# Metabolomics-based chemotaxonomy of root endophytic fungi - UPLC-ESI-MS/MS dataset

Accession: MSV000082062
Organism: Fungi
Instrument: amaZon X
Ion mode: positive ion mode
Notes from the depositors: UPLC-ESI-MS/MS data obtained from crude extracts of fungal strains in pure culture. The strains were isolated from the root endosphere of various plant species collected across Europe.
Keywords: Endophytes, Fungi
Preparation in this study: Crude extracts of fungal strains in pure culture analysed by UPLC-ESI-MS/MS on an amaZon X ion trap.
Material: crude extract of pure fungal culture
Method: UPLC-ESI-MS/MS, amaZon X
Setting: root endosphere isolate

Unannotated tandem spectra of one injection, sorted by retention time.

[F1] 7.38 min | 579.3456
M/Z = 289.015 312.951 497.033 498.049 499.082 500.101 515.051 517.042 518.077 525.052 535.058 536.006 543.014 544.062 560.117 561.021 562.022 563.055
int = 4 15 25 15 30 10 8 21 5 12 19 9 57 11 14 100 30 6

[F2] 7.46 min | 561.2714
M/Z = 203.078 312.946 340.993 341.943 497.055 497.999 499.056 500.035 501.024 502.040 515.064 516.020 517.069 525.019 526.049 527.059 543.001 543.991
int = 7 7 43 7 39 13 12 5 28 12 100 21 8 76 24 5 95 20

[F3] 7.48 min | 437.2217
M/Z = 165.010 273.031 327.062 373.141 375.120 377.094 378.104 381.045 381.985 393.101 395.094 396.055 403.139 417.231 418.098 419.058 420.117 421.200
int = 5 10 4 4 6 28 8 4 9 4 45 10 17 5 16 100 28 5

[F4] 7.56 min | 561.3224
M/Z = 313.023 339.016 340.982 497.047 498.076 499.099 500.092 501.040 502.030 515.041 516.025 517.059 525.026 526.024 527.012 543.024 544.001 545.045
int = 9 6 43 49 17 19 9 33 6 100 31 9 88 18 7 90 35 6

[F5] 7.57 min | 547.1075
M/Z = 217.035 229.033 245.051 257.038 273.036 274.039 275.023 276.033 459.006 461.065 462.039 469.009 482.966 498.037 498.998 503.079 515.000 529.076
int = 12 3 4 7 32 4 100 12 9 12 4 7 7 11 5 4 4 12

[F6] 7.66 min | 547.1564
M/Z = 246.040 246.997 270.994 273.075 275.027 448.176 461.035 482.988 485.011 501.056 503.098 511.025 512.043 518.008 528.072 529.122 530.144 531.052
int = 8 7 13 48 49 10 9 9 14 11 13 15 8 9 17 100 25 17

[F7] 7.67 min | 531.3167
M/Z = 217.035 245.065 259.021 260.041 261.068 272.985 273.995 315.039 445.065 467.034 469.154 485.045 486.072 487.083 488.070 495.019 513.011 514.017
int = 19 5 100 11 3 46 5 4 16 7 3 12 3 14 4 4 13 3

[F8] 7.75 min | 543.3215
M/Z = 175.021 202.981 244.995 246.010 296.991 299.045 300.013 324.929 469.044 497.058 499.056 507.072 507.938 515.042 516.019 525.005 525.997 527.029
int = 25 22 100 14 18 80 9 6 4 10 8 7 5 49 15 54 25 5

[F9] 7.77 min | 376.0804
M/Z = 149.110 179.991 181.909 197.988 214.070 224.012 225.999 242.016 254.020 289.150 321.084 330.154 331.111 348.176 349.100 357.096 358.148 359.139
int = 7 6 4 4 4 7 4 5 5 19 7 17 9 100 31 30 23 17

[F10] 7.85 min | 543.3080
M/Z = 175.019 203.034 245.007 246.014 297.004 297.988 298.997 300.052 324.960 469.066 497.025 506.991 515.035 516.024 523.001 523.987 525.030 526.048
int = 18 35 100 18 31 9 94 16 8 6 14 14 43 11 6 26 42 15

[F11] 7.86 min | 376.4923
M/Z = 135.139 201.079 201.997 241.982 287.131 289.131 308.076 315.144 321.140 330.088 331.171 332.198 341.175 348.133 349.189 357.162 358.136 359.138
int = 8 10 11 11 18 34 9 9 16 14 14 9 11 64 11 100 57 38

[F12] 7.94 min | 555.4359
M/Z = 307.003 437.043 438.056 441.036 451.054 452.042 468.042 469.051 470.091 483.046 484.087 510.994 512.046 512.995 527.008 528.017 529.027 536.012
int = 4 16 3 4 11 3 3 18 4 16 5 11 6 8 100 32 5 4

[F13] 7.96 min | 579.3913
M/Z = 219.025 259.053 325.011 355.016 481.051 491.074 497.044 498.024 499.040 515.058 524.993 533.063 543.011 544.036 560.038 561.022 562.023 563.084
int = 52 41 21 30 20 16 89 33 56 52 21 20 82 35 22 100 26 19

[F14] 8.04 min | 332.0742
M/Z = 135.148 158.063 198.019 199.102 201.097 219.132 243.137 263.104 277.164 278.151 286.226 287.134 288.164 290.121 295.144 313.162 314.191 315.178
int = 20 44 30 28 83 44 35 20 100 26 31 80 48 29 17 55 19 18

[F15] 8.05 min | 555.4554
M/Z = 287.148 432.045 437.044 438.073 441.035 451.038 469.039 483.037 495.060 499.130 500.012 510.225 511.013 526.154 527.033 528.048 540.049 541.041
int = 12 14 28 11 14 13 21 24 8 27 10 10 13 16 100 42 47 14

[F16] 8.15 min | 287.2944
M/Z = 133.135 139.023 141.084 165.031 165.973 179.047 199.096 205.037 209.088 211.126 219.058 227.112 231.060 237.080 241.170 243.156 255.075 269.137
int = 13 33 12 100 12 13 18 35 42 13 14 21 11 13 16 14 29 22

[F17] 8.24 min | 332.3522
M/Z = 135.099 140.006 152.128 154.009 164.008 180.031 182.017 210.077 224.044 264.136 277.104 278.143 286.121 289.122 304.145 305.156 314.129 315.171
int = 8 10 9 8 10 11 50 11 7 14 19 7 8 18 100 20 83 19

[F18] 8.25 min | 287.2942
M/Z = 133.117 135.126 139.020 165.047 166.060 169.071 179.036 199.087 205.056 209.092 211.022 227.095 231.051 237.097 241.088 243.180 255.088 269.089
int = 16 11 22 100 11 14 18 10 23 31 11 18 15 13 26 10 27 16

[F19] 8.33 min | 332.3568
M/Z = 112.051 136.015 152.028 154.071 164.025 180.061 181.998 198.014 210.066 224.043 277.113 289.107 290.114 304.154 305.173 313.191 314.121 315.142
int = 6 5 5 14 8 12 38 7 16 10 22 19 6 100 20 7 66 19

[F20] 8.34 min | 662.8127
M/Z = 288.116 289.079 297.201 314.150 323.104 325.155 326.104 332.161 341.141 357.183 359.124 360.094 373.120 375.085 376.063 631.094 643.106 644.094
int = 17 7 6 5 5 22 8 89 7 5 100 6 5 26 6 4 6 9

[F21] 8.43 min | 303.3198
M/Z = 155.002 163.123 181.026 189.039 195.020 207.075 221.098 225.077 229.135 241.121 247.051 248.035 249.077 253.092 257.124 259.085 271.094 285.068
int = 25 64 56 18 14 14 15 26 13 14 16 100 14 21 20 39 13 12

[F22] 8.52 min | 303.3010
M/Z = 121.019 154.995 163.081 181.021 189.044 190.980 197.073 207.044 221.067 225.092 241.164 247.043 248.053 249.043 253.026 257.077 259.095 275.131
int = 10 20 49 44 16 8 9 12 12 13 14 11 100 11 10 19 34 9

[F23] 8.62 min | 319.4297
M/Z = 301.130 302.118 303.230
int = 100 21 2

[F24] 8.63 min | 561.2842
M/Z = 245.084 273.039 287.124 319.124 471.096 475.039 481.041 487.160 497.081 498.011 499.041 500.020 515.060 517.002 525.054 543.031 543.995 545.051
int = 23 11 42 30 23 9 40 9 47 19 52 16 19 10 29 100 38 8

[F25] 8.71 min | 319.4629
M/Z = 301.112 302.145
int = 100 17

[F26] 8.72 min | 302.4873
M/Z = 152.975 155.034 163.091 179.009 181.010 189.060 221.047 225.093 227.047 229.081 233.109 247.014 248.064 253.094 257.110 259.159 271.131 285.108
int = 29 34 68 17 52 13 21 15 13 17 13 22 100 22 46 35 15 17

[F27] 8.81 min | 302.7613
M/Z = 121.059 153.042 155.038 163.121 181.024 189.074 207.072 221.051 225.121 229.079 233.046 247.042 248.081 253.109 257.113 259.129 271.089 285.116
int = 11 11 29 54 57 15 15 14 19 12 13 14 100 21 33 32 13 12

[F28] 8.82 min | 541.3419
M/Z = 443.013 469.977 471.043 472.094 485.036 486.087 491.007 498.081 499.014 500.014 501.019 513.012 514.023 514.969 523.044 526.007 526.963
int = 3 3 4 2 28 9 4 6 100 33 9 89 26 6 3 12 4

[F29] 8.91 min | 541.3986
M/Z = 463.024 470.011 470.983 485.046 486.075 490.977 498.072 499.000 500.003 500.958 513.014 514.052 515.025 523.003 524.087 525.016 525.976 527.040
int = 5 3 4 33 8 4 9 100 29 7 88 29 5 12 7 7 10 6

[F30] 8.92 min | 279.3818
M/Z = 107.132 121.132 129.084 149.117 150.133 177.065 187.128 201.162 229.141 261.146 262.174
int = 4 2 27 100 3 10 2 4 4 7 2

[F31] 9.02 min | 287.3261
M/Z = 133.076 139.024 141.055 165.022 166.051 179.032 183.081 205.037 209.110 211.124 227.139 228.101 230.978 237.110 241.095 243.123 255.075 269.095
int = 15 16 11 100 12 10 10 23 28 13 17 9 9 15 20 7 39 14

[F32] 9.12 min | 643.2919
M/Z = 323.113 324.130 325.099 326.135 341.077
int = 4 3 100 16 13

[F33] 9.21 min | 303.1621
M/Z = 121.077 135.144 155.008 163.091 181.020 189.050 207.105 221.088 225.092 229.095 233.051 248.071 249.057 253.110 257.110 259.114 271.051 285.116
int = 12 13 23 58 50 23 15 12 20 12 13 100 14 17 30 49 13 12

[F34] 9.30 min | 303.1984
M/Z = 152.990 155.032 163.097 181.041 189.072 191.036 195.069 207.105 221.088 225.090 241.137 247.019 248.074 249.100 253.164 257.101 259.118 285.153
int = 11 32 77 64 13 10 13 13 15 19 15 13 100 23 14 22 41 15

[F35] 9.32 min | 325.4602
M/Z = 134.122 136.010 141.084 169.114 190.991 214.959 238.991 242.053 263.035 264.928 265.243 269.992 271.053 279.107 281.160 297.059 307.118 315.961
int = 21 79 17 40 24 21 56 26 55 25 52 60 54 60 38 100 60 93

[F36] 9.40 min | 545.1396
M/Z = 191.024 243.003 257.035 273.001 275.048 327.043 445.107 473.132 489.071 490.079 499.063 499.998 501.075 517.078 518.032 527.049 528.051 529.065
int = 9 12 9 19 9 7 9 24 44 8 19 5 6 31 10 100 35 7

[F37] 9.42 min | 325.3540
M/Z = 113.084 143.116 195.960 211.991 216.001 216.961 226.866 241.989 242.991 244.991 250.147 279.022 280.106 281.064 283.116 297.196 305.680 307.125
int = 24 29 21 24 100 29 20 54 23 50 34 76 19 96 48 18 35 41

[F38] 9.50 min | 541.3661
M/Z = 470.025 471.043 485.052 486.042 487.065 490.996 498.032 499.023 500.017 501.033 513.048 514.011 515.013 523.018 524.010 525.036 525.965 526.931
int = 4 3 21 9 2 3 8 100 31 7 86 28 7 14 4 3 11 3

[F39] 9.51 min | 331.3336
M/Z = 161.068 182.044 187.108 189.159 191.120 201.184 203.174 223.099 239.092 253.117 274.957 277.159 295.184 296.195 304.137 311.212 313.174 314.165
int = 5 6 6 13 6 5 5 9 7 7 7 13 57 16 7 12 100 16

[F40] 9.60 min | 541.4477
M/Z = 324.966 469.054 471.022 485.042 486.017 497.021 497.997 499.011 499.994 500.978 506.995 513.016 514.030 515.065 523.021 523.994 525.031 525.990
int = 5 6 3 16 4 26 11 69 28 3 20 57 18 4 100 37 43 11

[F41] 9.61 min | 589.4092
M/Z = 243.023 282.994 287.069 344.086 485.162 527.173 545.140 557.046 558.056 561.060 571.068 572.042 573.075
int = 3 4 2 2 4 2 2 19 4 2 100 34 8

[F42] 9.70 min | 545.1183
M/Z = 191.068 243.049 256.979 272.977 275.020 445.086 471.092 473.133 474.098 489.081 490.095 499.048 501.086 517.078 518.122 527.054 528.038 529.124
int = 5 9 12 8 7 10 7 36 9 25 7 9 11 36 8 100 31 6

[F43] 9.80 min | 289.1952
M/Z = 135.115 139.072 149.110 155.039 159.150 167.039 179.021 191.079 195.089 201.120 219.093 221.045 229.120 233.063 243.092 253.111 265.076 271.070
int = 42 56 26 45 33 54 20 36 23 43 100 48 24 53 30 27 27 58

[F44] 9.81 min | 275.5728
M/Z = 125.015 127.039 129.079 135.104 141.069 149.022 153.001 159.087 167.032 179.092 181.048 183.141 197.028 205.136 207.080 215.047 221.151 247.069
int = 100 14 6 22 22 7 18 7 7 8 17 6 9 7 9 10 7 12

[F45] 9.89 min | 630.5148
M/Z = 463.988 481.082 482.075 510.077 522.054 523.060 524.067 546.091 560.096 561.116 562.156 574.092 575.083 576.155 588.163 602.130 603.124 612.164
int = 11 9 9 22 90 25 11 9 8 16 9 10 32 14 8 100 37 9

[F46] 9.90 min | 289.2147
M/Z = 135.137 149.098 159.101 166.991 177.139 191.084 201.127 215.059 219.110 221.027 225.087 229.033 232.990 243.166 247.083 253.083 265.055 271.095
int = 20 16 12 27 15 32 32 16 100 28 12 13 32 20 11 30 18 46

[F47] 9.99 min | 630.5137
M/Z = 325.156 326.148 496.077 497.018 510.086 511.088 522.047 523.090 560.142 561.112 562.105 574.175 575.071 576.068 584.200 602.138 603.123 612.130
int = 18 12 20 8 22 8 48 21 10 14 10 19 33 24 8 100 40 10

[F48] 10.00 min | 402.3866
M/Z = 182.045 184.080 201.140 212.066 219.130 228.059 268.114 280.099 312.188 334.097 342.014 347.166 348.110 356.171 357.230 358.177 384.194 385.157
int = 10 10 41 20 13 42 24 24 18 14 10 69 15 100 24 16 15 17

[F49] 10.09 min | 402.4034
M/Z = 138.076 184.078 201.079 228.039 268.119 280.152 314.043 334.134 342.018 347.147 348.116 356.204 357.190 359.992 367.163 377.996 384.204 385.166
int = 23 21 52 33 24 21 17 21 49 77 17 80 33 41 20 62 25 100

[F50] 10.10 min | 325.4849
M/Z = 173.085 176.145 242.991 261.147 265.062 266.105 275.034 283.867 287.209 300.150 301.022 304.374 307.102 307.835 313.963 315.002 316.096 322.401
int = 47 51 49 56 59 95 64 42 44 49 71 55 90 100 66 42 48 60

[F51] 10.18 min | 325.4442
M/Z = 121.145 199.147 216.110 224.116 263.199 265.235 266.071 267.098 269.225 277.298 287.042 296.171 297.056 302.966 305.182 306.950 309.138 317.053
int = 26 27 30 34 28 32 53 65 31 27 30 32 70 81 100 46 39 64

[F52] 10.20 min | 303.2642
M/Z = 121.065 155.006 163.095 181.003 189.017 195.038 207.112 225.075 229.123 235.048 241.104 247.097 248.058 249.043 253.088 257.101 259.156 285.145
int = 11 19 89 54 17 13 17 18 11 10 11 16 100 10 15 18 31 14

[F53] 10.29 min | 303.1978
M/Z = 121.086 153.030 154.983 163.117 181.028 189.040 195.059 197.084 207.141 221.071 225.107 241.132 247.121 248.064 253.099 257.103 259.140 285.118
int = 17 10 23 66 43 16 15 11 15 15 17 15 19 100 23 20 36 16

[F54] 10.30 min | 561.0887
M/Z = 273.066 277.168 287.090 289.118 324.071 341.038 447.251 497.080 499.073 514.167 515.254 516.162 525.048 541.122 542.151 543.166 544.049 544.955
int = 16 22 45 14 18 28 26 22 15 32 59 29 15 59 100 68 29 13

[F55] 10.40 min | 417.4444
M/Z = 363.121 367.191 368.225 385.164 386.192 399.167 400.162
int = 2 7 3 100 16 34 5

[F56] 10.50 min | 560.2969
M/Z = 280.029 287.107 324.069 325.045 515.203 540.245 541.194 542.184 543.146 544.206
int = 3 4 52 12 3 6 14 100 35 6

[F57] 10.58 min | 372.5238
M/Z = 116.117 117.097 265.241 282.235 283.278 300.266 301.257 327.108 336.353 353.164 354.344 355.329
int = 64 10 5 43 7 100 24 2 7 3 29 9

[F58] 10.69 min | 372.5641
M/Z = 116.132 117.139 265.221 282.275 283.244 284.208 288.141 300.244 301.303 310.232 327.165 328.030 336.263 342.157 354.353 354.942 355.358 369.272
int = 77 10 5 36 31 4 20 100 17 11 6 4 8 4 45 7 5 4

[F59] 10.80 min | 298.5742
M/Z = 255.023 268.366 270.389 281.173
int = 19 37 100 6

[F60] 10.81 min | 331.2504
M/Z = 135.091 185.095 187.093 189.149 191.113 199.052 203.088 211.096 221.109 239.141 253.172 275.142 277.185 278.245 295.169 296.155 313.180 314.189
int = 4 6 5 27 10 6 6 5 7 9 6 4 11 4 59 12 100 19

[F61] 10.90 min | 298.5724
M/Z = 125.083 135.048 148.080 151.147 152.022 160.959 177.141 189.116 223.022 239.990 247.053 260.991 270.241 271.253 279.186 280.265 296.365
int = 3 14 5 8 14 14 2 40 20 7 19 7 7 43 100 49 4

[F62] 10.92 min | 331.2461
M/Z = 187.146 189.147 191.137 192.144 213.178 221.034 239.100 253.117 267.178 271.124 277.153 278.179 295.162 296.189 313.168 314.192
int = 2 8 12 2 2 3 3 4 2 2 8 2 37 8 100 23

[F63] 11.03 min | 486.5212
M/Z = 288.184 291.216 303.147 313.177 359.145 360.139 398.251 399.235 400.269 416.196 417.172
int = 10 2 2 2 4 2 100 28 3 16 2

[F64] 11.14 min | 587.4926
M/Z = 297.085 317.141 318.151 323.059 325.106 326.143 355.122 356.104 357.174 358.157 379.080 425.146 453.187 469.171 483.182 485.209 545.194 569.222
int = 2 32 4 3 48 10 100 29 28 4 3 12 3 3 9 8 6 4

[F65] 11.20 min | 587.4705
M/Z = 267.188 273.066 287.101 297.160 317.174 325.112 326.078 355.108 356.099 357.116 358.161 425.185 483.150 484.188 485.163 545.310 559.358 569.139
int = 4 5 6 4 23 54 13 100 15 39 10 5 16 4 5 6 4 5

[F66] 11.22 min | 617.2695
M/Z = 231.156 273.034 299.163 309.208 325.091 327.141 329.217 345.157 346.112 575.273 581.206 582.237 583.239 597.235 598.179 599.180 600.162 601.174
int = 12 37 11 8 9 24 11 55 8 19 13 9 9 17 12 100 38 11

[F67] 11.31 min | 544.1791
M/Z = 201.128 270.974 283.997 287.143 326.033 327.086 355.067 370.006 463.254 464.254 465.235 473.200 476.105 489.089 490.141 526.070 526.395 527.101
int = 24 27 54 100 41 25 29 23 91 33 23 61 24 66 26 26 28 54

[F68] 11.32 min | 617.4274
M/Z = 201.188 273.016 287.195 299.154 303.134 327.155 328.120 345.176 346.178 397.114 499.336 571.196 575.202 581.211 597.163 598.181 599.229 600.218
int = 11 26 10 18 10 27 9 100 13 11 69 10 11 19 21 41 80 25

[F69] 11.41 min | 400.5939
M/Z = 196.073 200.075 201.158 210.126 229.173 230.154 231.179 302.078 332.196 338.235 339.158 356.187 357.165 369.207 372.215 373.246 382.205 383.200
int = 13 3 22 3 9 3 4 3 7 6 3 42 9 6 10 3 100 22

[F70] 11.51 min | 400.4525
M/Z = 116.135 196.089 201.143 229.171 328.300 332.200 338.154 354.173 356.207 357.200 367.165 368.220 369.193 370.143 372.229 373.230 382.209 383.216
int = 2 7 8 2 5 4 5 2 16 5 9 2 100 5 8 2 46 7

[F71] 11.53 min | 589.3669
M/Z = 325.086 326.098 327.078 545.297 546.284 547.306
int = 23 6 2 100 41 7

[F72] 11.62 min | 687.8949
M/Z = 325.095 354.174 355.178 356.189 383.218 408.132 409.201 425.265 426.262 427.191 469.234 509.392 543.246 544.263 553.198 626.294 643.323 644.329
int = 10 100 31 28 16 10 7 22 9 7 11 7 58 22 8 17 77 35

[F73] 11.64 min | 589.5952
M/Z = 272.985 325.095 326.105 545.256 546.273 547.247 570.339
int = 3 20 5 100 31 6 2

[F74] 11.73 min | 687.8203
M/Z = 325.126 354.152 355.179 356.199 383.235 425.197 543.277 544.224 626.268 641.348 643.305 644.368 645.232 646.150 647.205 668.371 669.321 671.301
int = 36 100 36 20 17 19 63 18 14 21 97 43 17 15 13 24 21 14
